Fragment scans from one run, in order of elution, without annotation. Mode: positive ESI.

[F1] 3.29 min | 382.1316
347.066 (58), 214.095 (107), 213.091 (999), 187.144 (92), 181.064 (82), 153.070 (108), 120.081 (35)

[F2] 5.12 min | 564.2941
564.293 (999), 562.253 (23), 547.284 (40), 546.284 (103), 544.248 (12), 490.297 (8), 489.284 (8), 445.222 (9), 411.252 (11), 353.245 (20), 336.244 (13), 335.233 (14), 317.226 (8)

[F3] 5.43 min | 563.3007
549.301 (144), 548.297 (774), 546.255 (153), 530.290 (131), 508.308 (95), 492.304 (71), 491.300 (297), 490.295 (999), 338.254 (152), 337.254 (488), 319.244 (223), 295.244 (76), 236.092 (214), 227.181 (127), 227.146 (164), 209.135 (80), 192.066 (70), 154.049 (78)

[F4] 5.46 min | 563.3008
561.283 (152), 549.297 (241), 548.297 (999), 530.289 (210), 508.306 (116), 491.301 (238), 490.297 (790), 472.287 (107), 338.258 (113), 337.251 (500), 319.244 (176), 295.242 (111), 236.091 (149), 227.141 (148), 211.146 (111), 159.119 (140)

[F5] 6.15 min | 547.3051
533.306 (204), 532.306 (999), 529.112 (113), 528.105 (408), 520.290 (92), 511.097 (157), 510.097 (326), 493.315 (95), 492.313 (533), 492.082 (229), 339.273 (142), 236.091 (121), 135.115 (84)

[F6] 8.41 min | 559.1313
559.133 (999), 357.064 (42), 356.076 (33), 287.011 (33), 225.045 (55)

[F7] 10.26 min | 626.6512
625.043 (113), 624.034 (853), 623.955 (34), 623.032 (999), 622.027 (49), 559.021 (67), 542.011 (75), 541.009 (165), 540.006 (42), 478.991 (85), 477.994 (65), 457.995 (34), 456.991 (37), 413.973 (33), 393.971 (38), 289.946 (31), 190.903 (119)

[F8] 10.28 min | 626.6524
625.033 (91), 624.034 (834), 623.032 (999), 622.030 (74), 560.016 (38), 559.018 (41), 558.009 (33), 542.015 (59), 541.012 (145), 540.004 (43), 478.994 (54), 477.992 (69), 476.995 (60), 457.986 (39), 456.992 (41), 416.971 (39), 190.899 (56)

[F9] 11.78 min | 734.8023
430.913 (50), 362.923 (82), 294.940 (192), 227.953 (52), 226.952 (999), 158.964 (387), 90.979 (77)

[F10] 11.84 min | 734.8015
362.925 (102), 294.938 (123), 227.957 (51), 226.951 (999), 158.964 (305), 90.977 (102)

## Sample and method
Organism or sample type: Homo sapiens
Acquired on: impact
Study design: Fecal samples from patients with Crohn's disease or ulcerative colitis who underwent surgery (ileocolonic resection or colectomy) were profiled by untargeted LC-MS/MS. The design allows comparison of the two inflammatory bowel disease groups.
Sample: clinical group: Crohn's disease; treatment: surgery (ileocolonic resection or colectomy); material: feces
Study: SEED Grants - IBD Fecal
